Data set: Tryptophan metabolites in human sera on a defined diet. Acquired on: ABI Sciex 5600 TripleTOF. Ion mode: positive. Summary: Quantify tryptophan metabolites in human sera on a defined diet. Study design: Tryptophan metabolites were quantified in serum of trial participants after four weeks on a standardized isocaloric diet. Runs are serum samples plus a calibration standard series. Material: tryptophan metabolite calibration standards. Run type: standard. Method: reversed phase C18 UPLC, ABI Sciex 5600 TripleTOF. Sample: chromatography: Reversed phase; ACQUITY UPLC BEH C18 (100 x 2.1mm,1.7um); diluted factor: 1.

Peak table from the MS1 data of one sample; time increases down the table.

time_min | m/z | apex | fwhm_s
6.21 | 101.970 | 1.9e2 | 16
6.21 | 138.001 | 1.9e2 | 28
6.21 | 172.011 | 1.9e2 | 23
6.21 | 115.951 | 1.8e2 | 28
6.21 | 182.981 | 1.7e2 | 71
6.21 | 218.890 | 1.5e2 | 11
6.21 | 279.193 | 1.5e2 | 57
6.21 | 201.030 | 1.5e2 | 39
6.21 | 259.920 | 1.4e2 | 14
6.21 | 108.971 | 1.2e2 | 9
6.21 | 188.034 | 1.2e2 | 30
6.21 | 74.942 | 1.2e2 | 14
6.21 | 184.982 | 1.2e2 | 23
6.21 | 99.053 | 1.2e2 | 53
6.21 | 170.138 | 1.2e2 | 23
6.21 | 242.917 | 1.2e2 | 25
6.21 | 139.089 | 1.1e2 | 41
6.21 | 104.080 | 1.1e2 | 39
6.21 | 112.087 | 1.1e2 | 67
6.21 | 213.914 | 1.1e2 | 23
6.21 | 82.020 | 1.1e2 | 71
6.21 | 124.051 | 1.1e2 | 9
6.21 | 107.095 | 1.1e2 | 28
6.21 | 87.051 | 9.8e1 | 46
6.21 | 223.194 | 8.9e1 | 32
6.21 | 132.000 | 7.7e1 | 11
6.21 | 91.019 | 7.1e1 | 11
6.21 | 122.092 | 5.8e1 | 25
6.21 | 123.129 | 4.2e1 | 23
6.33 | 154.983 | 8.4e1 | 51
6.40 | 140.001 | 2.3e2 | 14
6.40 | 139.976 | 6.1e1 | 23
6.48 | 56.053 | 1.1e2 | 25
6.48 | 172.117 | 9.2e1 | 60
6.48 | 98.068 | 7.7e1 | 80
6.48 | 81.023 | 5.1e1 | 41
6.56 | 84.051 | 1.3e2 | 53
6.56 | 237.199 | 1.1e2 | 39
6.56 | 68.998 | 8.9e1 | 37
6.56 | 57.938 | 7.5e1 | 16
6.56 | 109.076 | 6.5e1 | 28
6.56 | 209.141 | 6.5e1 | 18
6.56 | 163.093 | 6.5e1 | 18
6.56 | 100.121 | 5.2e1 | 25
6.63 | 234.008 | 2.3e2 | 18
6.63 | 301.182 | 1.4e2 | 16
6.63 | 61.011 | 1.3e2 | 39
6.63 | 130.099 | 1.1e2 | 28
6.63 | 95.094 | 1.0e2 | 37
6.63 | 151.091 | 9.8e1 | 14
6.63 | 142.100 | 6.1e1 | 30
6.63 | 88.082 | 5.4e1 | 14
6.67 | 87.950 | 2.3e2 | 53
6.67 | 139.124 | 2.2e2 | 18
6.67 | 115.950 | 2.0e2 | 28
6.67 | 109.111 | 2.0e2 | 18
6.67 | 195.141 | 1.9e2 | 14
6.67 | 220.206 | 1.9e2 | 69
6.67 | 137.076 | 1.9e2 | 21
6.67 | 341.138 | 1.8e2 | 44
6.67 | 234.119 | 1.8e2 | 39
6.67 | 132.078 | 1.7e2 | 23
6.67 | 218.891 | 1.7e2 | 21
6.67 | 103.965 | 1.6e2 | 23
6.67 | 148.056 | 1.5e2 | 14
6.67 | 121.112 | 1.4e2 | 37
6.67 | 135.055 | 1.4e2 | 18
6.67 | 96.055 | 1.2e2 | 7
6.67 | 241.913 | 1.1e2 | 64
6.67 | 136.125 | 1.1e2 | 30
6.67 | 125.108 | 1.0e2 | 16
6.67 | 137.978 | 9.1e1 | 34
6.67 | 133.041 | 8.0e1 | 34
6.67 | 131.942 | 7.5e1 | 34
6.67 | 132.000 | 6.2e1 | 39
6.67 | 123.129 | 5.5e1 | 21
6.75 | 225.283 | 6.0e1 | 14
6.79 | 218.050 | 1.1e2 | 30
6.79 | 191.128 | 8.1e1 | 30
6.82 | 300.182 | 2.2e2 | 28
6.82 | 141.998 | 8.1e1 | 34
6.82 | 197.937 | 7.6e1 | 9
6.82 | 192.160 | 6.5e1 | 23
6.82 | 185.212 | 4.2e1 | 16
6.82 | 95.057 | 3.4e1 | 16
6.86 | 140.107 | 2.3e2 | 14
6.86 | 217.884 | 2.1e2 | 46
6.86 | 225.985 | 2.0e2 | 18
6.86 | 153.107 | 1.8e2 | 14
6.86 | 225.939 | 1.6e2 | 30
6.86 | 225.139 | 1.4e2 | 9
6.86 | 127.972 | 1.4e2 | 11
6.86 | 129.066 | 1.4e2 | 14
6.86 | 383.343 | 1.4e2 | 18
6.86 | 125.998 | 1.3e2 | 9
6.86 | 243.149 | 1.3e2 | 11
6.86 | 271.183 | 1.2e2 | 16
6.86 | 132.079 | 1.2e2 | 11
6.86 | 223.934 | 1.1e2 | 51
6.86 | 157.101 | 1.1e2 | 28
